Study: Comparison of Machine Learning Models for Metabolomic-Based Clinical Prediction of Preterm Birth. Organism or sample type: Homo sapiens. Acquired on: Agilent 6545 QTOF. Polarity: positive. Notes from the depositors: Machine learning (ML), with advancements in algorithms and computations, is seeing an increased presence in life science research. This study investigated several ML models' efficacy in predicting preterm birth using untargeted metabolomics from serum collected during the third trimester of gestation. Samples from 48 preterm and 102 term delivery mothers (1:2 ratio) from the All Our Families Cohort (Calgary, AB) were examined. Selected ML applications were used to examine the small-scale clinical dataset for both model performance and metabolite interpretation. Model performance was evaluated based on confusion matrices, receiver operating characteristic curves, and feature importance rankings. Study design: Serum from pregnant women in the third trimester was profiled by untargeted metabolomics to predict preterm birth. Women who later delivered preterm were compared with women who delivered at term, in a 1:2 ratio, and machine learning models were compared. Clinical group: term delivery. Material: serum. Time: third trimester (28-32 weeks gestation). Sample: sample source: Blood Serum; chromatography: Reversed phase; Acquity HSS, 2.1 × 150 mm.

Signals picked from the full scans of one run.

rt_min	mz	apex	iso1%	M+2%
3.95	146.056	5.6e2	-	-
3.95	176.069	2.4e3	-	-
3.95	123.081	1.7e3	-	-
3.95	194.117	1.6e3	-	-
3.95	247.078	1.6e3	-	-
3.95	101.020	1.5e3	-	-
3.95	125.541	1.2e3	-	-
3.95	344.227	1.0e3	-	-
3.95	256.115	9.6e2	-	-
3.95	303.131	6.6e2	-	-
3.95	80.507	6.1e2	-	-
3.95	182.115	5.7e2	-	-
3.96	121.535	5.2e2	-	-
3.96	263.073	2.4e3	-	-
3.96	255.170	1.6e3	-	-
3.96	345.177	1.6e3	16	-
3.96	170.081	1.3e3	-	-
3.96	105.033	9.5e2	-	-
3.96	320.125	8.4e2	-	-
3.96	202.049	8.3e2	-	-
3.96	488.271	6.8e2	-	-
3.96	214.045	5.2e2	-	-
3.97	409.203	7.7e2	-	-
3.97	211.058	6.3e2	-	-
3.97	229.140	5.3e2	-	-
3.97	269.185	5.2e2	-	-
3.97	471.256	4.7e2	-	-
3.98	515.282	2.9e3	28	-
3.98	404.214	2.0e3	23	-
3.98	124.076	9.9e2	-	-
3.98	499.251	9.5e2	-	-
3.98	343.030	5.4e2	-	-
3.98	203.029	5.2e2	-	-
3.98	154.086	4.8e2	-	-
3.98	144.081	2.1e3	-	-
3.98	589.318	1.3e3	28	-
3.98	183.063	1.2e3	-	-
3.98	654.345	7.6e2	33	-
3.99	559.308	1.0e3	35	-
3.99	529.295	6.5e2	-	-
4.00	656.361	3.1e3	30	-
4.00	388.219	1.9e3	23	-
4.00	265.104	6.3e2	-	-
4.00	299.140	5.7e2	-	-
4.00	167.031	5.7e2	-	-
4.00	189.014	1.9e3	-	-
4.00	151.073	1.6e3	-	-
4.00	183.101	1.3e3	-	-
4.00	305.148	6.9e2	-	-
4.00	764.430	5.8e2	-	-
4.00	427.230	4.9e2	-	-
4.01	175.034	3.2e3	-	-
4.01	386.204	1.5e3	25	-
4.01	335.157	7.1e2	-	-
4.01	179.068	2.6e3	-	-
4.01	199.058	9.3e2	-	-
4.02	101.950	1.4e3	-	-
4.02	113.096	6.7e2	-	-
4.02	390.247	2.1e3	-	-
4.02	363.161	1.3e3	-	-
4.02	301.151	6.8e2	-	-
4.02	307.162	5.5e2	-	-
4.03	594.324	1.1e3	-	-
4.03	290.158	6.0e2	-	-
4.03	176.105	6.0e2	-	-
4.03	204.099	5.2e2	-	-
4.03	255.119	1.9e3	18	-
4.03	192.100	9.2e2	-	-
4.03	287.145	4.9e2	-	-
4.04	156.102	9.0e2	-	-
4.04	667.377	5.0e2	-	-
4.04	196.058	2.3e3	-	-
4.04	251.088	1.0e3	-	-
4.04	147.031	1.0e3	-	-
4.05	196.099	2.4e3	-	-
4.05	128.071	6.4e2	-	-
4.06	213.073	2.0e3	-	-
4.06	190.084	9.2e2	-	-
4.06	152.107	5.1e2	-	-
4.07	183.082	8.2e2	-	-
4.07	224.164	5.8e2	-	-
4.07	260.185	7.6e2	-	-
4.07	308.688	6.5e2	-	-
4.08	293.185	1.5e3	21	-
4.08	95.086	7.5e2	-	-
4.08	155.107	6.7e2	-	-
4.08	165.049	4.7e2	-	-
4.08	185.078	3.2e3	-	-
4.08	211.058	1.7e3	-	-
4.08	169.085	8.2e2	-	-
4.09	366.237	2.7e3	-	-
4.09	275.080	1.4e3	-	-
4.09	100.076	9.9e2	-	-
4.09	97.065	7.8e2	-	-
4.09	524.282	7.6e2	-	-
4.09	243.120	2.5e3	12	-
4.09	616.368	8.8e2	-	-
4.10	115.041	1.2e3	-	-
4.10	127.039	7.5e2	-	-
4.10	113.024	6.2e2	-	-
4.10	219.099	5.6e2	-	-
4.11	441.246	1.0e3	33	-
4.11	189.014	8.3e2	-	-
4.11	167.032	4.6e2	-	-
4.11	259.115	1.8e3	-	-
4.11	542.300	1.1e3	-	-
4.11	335.659	5.0e2	-	-
4.11	632.363	4.7e2	-	-
4.12	317.206	3.1e3	16	-
4.12	255.083	1.4e3	-	-
4.12	289.125	1.1e3	-	-
4.12	640.359	1.0e3	-	-
4.12	398.204	5.2e2	-	-
4.12	289.151	1.2e3	-	-
4.12	161.560	7.4e2	-	-
4.12	472.240	5.4e2	-	-
4.12	463.289	5.3e2	-	-
4.12	121.102	4.9e2	-	-
4.13	127.056	8.2e2	-	-
4.13	453.230	6.8e2	-	-
4.14	202.084	3.3e3	14	-
4.14	129.090	9.9e2	-	-
4.14	295.078	6.7e2	-	-
4.14	116.107	6.3e2	-	-
4.14	116.550	4.8e2	-	-
4.14	307.162	4.8e2	-	-
4.14	126.091	4.8e2	-	-
4.15	141.091	1.0e3	-	-
4.15	371.226	4.8e2	-	-
4.16	241.104	2.2e3	11	-
4.16	201.110	9.1e2	-	-
4.16	112.533	5.6e2	-	-
4.16	183.033	5.2e2	-	-
4.17	221.128	1.3e3	-	-
4.17	189.049	1.2e3	-	-
4.17	152.037	1.1e3	-	-
4.17	271.115	9.9e2	-	-
4.17	263.138	9.2e2	-	-
4.17	446.225	7.8e2	-	-
4.17	172.550	7.1e2	-	-
4.17	305.147	4.8e2	-	-
4.17	753.448	7.2e2	-	-
4.17	202.597	6.3e2	-	-
4.18	200.164	1.4e3	-	-
4.18	253.154	9.8e2	-	-
4.18	309.081	7.0e2	-	-
4.18	275.137	7.8e2	-	-
4.19	105.033	3.1e3	-	-
4.19	160.134	2.0e3	-	-
4.19	550.259	1.7e3	64	-
4.19	202.047	1.0e3	-	-
4.19	127.075	9.8e2	-	-
4.19	224.029	7.4e2	-	-
4.19	727.436	5.2e2	-	-
4.19	333.148	2.0e3	16	-
4.19	291.167	1.9e3	18	-
4.19	372.497	1.8e3	61	-
4.19	180.065	1.6e3	-	-
4.19	165.052	1.2e3	-	-
4.19	558.242	8.2e2	-	-
4.19	114.128	7.3e2	-	-
4.19	248.125	6.9e2	-	-
4.19	359.848	5.0e2	81	-
4.20	197.115	2.1e3	-	-
4.20	509.272	7.5e2	-	-
4.20	125.060	6.9e2	-	-
4.20	279.625	4.8e2	-	-
4.20	345.179	1.3e3	-	-
4.21	136.562	6.6e2	-	-
4.21	301.152	5.2e2	-	-
4.21	117.091	5.0e2	-	-
4.22	294.085	1.3e3	-	-
4.22	407.187	7.9e2	-	-
4.22	213.012	7.1e2	-	-
4.22	193.143	2.4e3	-	-
4.23	364.222	8.7e2	52	-
4.23	123.081	1.7e3	-	-
4.23	148.562	1.1e3	-	-
4.23	301.094	6.9e2	-	-
4.23	287.144	6.1e2	-	-
4.23	163.083	5.6e2	-	-
4.23	420.835	5.6e2	-	-
4.23	252.121	5.4e2	-	-
4.23	345.081	5.0e2	-	-
4.24	311.885	2.4e3	25	-
4.24	402.862	2.3e3	62	-
4.24	235.094	2.2e3	-	-
4.24	626.350	2.2e3	31	-
4.24	312.136	1.6e3	-	-
4.24	625.771	1.4e3	57	-
4.24	610.319	8.4e2	-	-
4.24	633.754	6.6e2	-	-
4.24	513.302	5.8e2	-	-
4.24	555.312	5.3e2	-	-
4.24	636.762	5.2e2	64	-
4.24	362.239	4.8e2	-	-
4.24	622.763	2.1e3	53	-
4.24	521.749	1.5e3	49	-
4.24	700.387	1.2e3	42	-
4.24	714.401	5.9e2	-	-
4.25	529.731	6.3e2	-	-
4.25	778.444	4.7e2	-	-
4.25	811.455	2.0e3	40	-
4.25	353.490	1.6e3	61	-
4.25	129.090	9.1e2	-	-
4.25	116.550	7.7e2	-	-
4.26	450.880	2.5e3	74	-
4.26	347.899	2.4e3	26	-
4.26	670.376	1.7e3	38	-
4.26	348.150	1.6e3	-	-
4.26	765.416	1.4e3	43	-
4.26	694.789	1.2e3	66	-
4.26	723.403	8.2e2	53	-
4.26	668.362	7.7e2	45	-
4.27	751.428	1.9e3	-	-
4.27	635.351	1.7e3	45	-
4.27	421.869	1.6e3	75	-
4.27	705.392	1.4e3	-	-
4.27	697.797	8.6e2	76	-
4.27	950.518	6.0e2	49	-
4.27	258.169	6.0e2	-	-
4.27	434.518	2.9e3	64	-
4.27	643.291	2.8e3	65	-
4.27	326.141	1.9e3	25	-
4.27	303.156	1.3e3	-	-
4.27	207.063	1.1e3	-	-
4.27	651.273	1.1e3	60	-
4.27	203.139	9.7e2	-	-
4.27	253.141	8.8e2	-	-
4.27	654.282	7.7e2	68	-
4.27	361.152	7.5e2	-	-
4.27	233.125	7.0e2	-	-
4.27	269.099	6.3e2	-	-
4.27	712.387	5.6e2	-	-
4.28	768.848	1.3e3	78	-
4.28	326.392	1.2e3	-	-
4.28	179.155	8.6e2	-	-
4.28	162.127	8.1e2	-	-
4.28	109.064	6.0e2	-	-
4.28	314.216	1.0e3	-	-
4.28	557.293	5.4e2	-	-
4.28	752.432	4.6e2	-	-
4.29	186.149	3.4e3	13	-
4.29	175.034	2.6e3	-	-
4.29	177.052	1.5e3	-	-
4.29	169.086	1.3e3	-	-
4.29	208.095	1.1e3	-	-
4.29	706.395	7.1e2	-	-
4.29	208.131	5.5e2	-	-
4.29	372.220	5.3e2	-	-
4.29	513.267	4.9e2	-	-
4.30	737.419	1.9e3	36	-
4.30	297.189	5.6e2	-	-
4.30	238.180	3.0e3	-	-
4.30	191.068	2.8e3	-	-
4.30	194.115	2.1e3	-	-
4.30	135.081	1.1e3	-	-
4.30	552.313	1.1e3	-	-
4.30	273.130	5.4e2	-	-
4.31	112.028	4.7e2	-	-
4.32	363.198	2.5e3	-	-
4.32	224.126	1.4e3	-	-
4.32	313.152	5.4e2	-	-
4.32	195.099	2.8e3	-	-
4.32	432.278	9.2e2	-	-
4.32	638.300	6.1e2	67	-
4.33	456.247	1.6e3	28	-
4.33	418.230	5.9e2	-	-
4.34	196.050	3.2e3	10	30
4.34	386.204	1.4e3	-	-
4.34	419.756	1.0e3	-	-
4.34	877.485	5.1e2	-	-
4.34	755.311	1.6e3	70	-
4.34	922.524	1.5e3	50	-
4.34	275.136	1.3e3	-	-
4.34	214.105	1.2e3	-	-
4.34	165.102	1.1e3	-	-
4.34	125.071	8.1e2	-	-
4.34	496.549	8.0e2	98	-
4.34	779.431	5.0e2	-	-
4.35	376.907	2.7e3	-	-
4.35	752.302	1.8e3	84	-
4.35	766.302	6.1e2	62	-
4.35	377.408	4.7e2	-	-
4.35	386.394	4.7e2	-	-
4.35	771.277	4.7e2	-	-
4.35	746.419	8.8e2	-	-
4.35	283.114	7.9e2	-	-
4.35	876.484	7.7e2	-	-
4.35	507.195	7.0e2	-	-
4.36	139.076	1.9e3	-	-
4.36	247.141	1.8e3	-	-
4.36	263.149	1.0e3	-	-
4.36	763.294	6.7e2	92	-
4.36	420.257	5.7e2	-	-
4.36	386.143	4.8e2	-	-
4.37	781.444	1.4e3	-	-
4.37	560.311	5.6e2	-	-
4.37	989.565	1.5e3	-	-
4.37	545.268	6.8e2	61	-
4.37	583.309	6.4e2	46	-
4.37	441.738	6.3e2	-	-
4.37	179.068	5.5e2	-	-
4.38	303.166	1.2e3	-	-
4.38	400.219	1.1e3	-	-
4.38	114.092	8.6e2	-	-
4.38	816.460	8.2e2	44	-
4.38	333.150	5.2e2	-	-
4.38	528.289	5.0e2	-	-
4.38	248.126	2.5e3	-	-
4.38	430.747	4.9e2	-	-
4.39	303.141	2.2e3	-	-
4.39	246.023	6.5e2	-	-
4.39	166.122	2.2e3	12	-
4.39	293.084	1.4e3	-	-
4.39	620.340	6.4e2	-	-
4.39	721.388	5.8e2	-	-
4.40	146.060	5.9e2	-	-
4.40	235.070	1.0e3	-	-
4.40	377.175	7.9e2	-	-
4.40	123.091	5.0e2	-	-
4.41	161.058	5.9e2	-	-
4.41	498.275	5.8e2	-	-
4.41	497.271	1.9e3	46	-
4.41	739.329	1.7e3	77	-
4.41	109.101	8.1e2	-	-
4.41	427.753	6.6e2	-	-
4.41	361.181	5.2e2	-	-
4.42	493.223	5.2e2	-	-
4.42	300.180	4.9e2	-	-
4.43	183.101	1.3e3	-	-
4.43	231.090	1.1e3	-	-
4.43	69.070	8.4e2	-	-
4.43	505.871	5.5e2	88	-
4.43	252.066	5.2e2	-	-
4.43	750.319	4.6e2	-	-
4.43	477.306	2.3e3	25	-
4.43	609.789	2.0e3	65	-
4.43	225.073	1.8e3	-	-
4.43	169.120	1.2e3	-	-
4.43	172.133	5.1e2	-	-
4.43	419.511	5.1e2	84	-
4.43	118.123	4.8e2	-	-
4.44	506.277	9.5e2	-	-
4.44	663.382	7.0e2	-	-
4.44	486.280	6.8e2	-	-
4.44	516.758	1.1e3	51	-
4.44	171.100	1.1e3	-	-
4.44	475.290	1.1e3	-	-
4.44	747.419	5.5e2	-	-
4.45	990.567	9.0e2	-	-
4.45	456.256	8.0e2	-	-
4.45	892.512	6.7e2	-	-
4.45	279.120	5.7e2	-	-
4.45	394.167	5.6e2	-	-
4.45	248.126	2.2e3	-	-
4.45	922.522	7.5e2	-	-
4.45	253.153	5.6e2	-	-
4.46	258.131	1.6e3	-	-
4.46	219.062	6.2e2	-	-
4.46	181.084	6.1e2	-	-
4.46	506.779	5.5e2	-	-
4.46	242.150	5.1e2	-	-
4.46	476.302	8.0e2	-	-
4.47	193.084	2.5e3	-	-
4.47	222.109	9.3e2	-	-
4.48	257.099	1.6e3	-	-
4.48	251.088	9.2e2	-	-
4.48	475.792	7.2e2	-	-
4.48	204.099	6.3e2	-	-
4.48	483.286	6.1e2	-	-
4.48	254.175	5.1e2	-	-
4.48	126.091	9.1e2	-	-
4.48	212.119	8.2e2	-	-
4.48	208.096	6.8e2	-	-
4.49	874.502	2.0e3	54	-
4.49	207.099	1.7e3	-	-
4.49	848.487	9.6e2	-	-
4.49	285.130	8.2e2	-	-
4.49	973.562	7.6e2	-	-
4.49	286.200	5.8e2	-	-
4.49	155.107	5.0e2	-	-
4.49	148.073	4.8e2	-	-
4.49	407.224	1.4e3	-	-
4.49	341.215	1.1e3	-	-
4.49	494.274	5.5e2	56	-
4.49	331.171	4.7e2	-	-
4.50	552.806	1.6e3	31	-
4.50	190.085	5.6e2	-	-
4.50	254.136	6.8e2	-	-
4.50	153.091	5.7e2	-	-
4.50	542.314	5.1e2	-	-
4.51	175.074	1.4e3	-	-
4.51	344.193	1.1e3	-	-
4.51	583.824	5.1e2	82	-
4.51	185.128	4.7e2	-	-
4.51	666.380	5.4e2	-	-
4.52	258.242	6.9e2	-	-
4.52	175.131	4.7e2	-	-
4.53	553.308	1.3e3	-	-
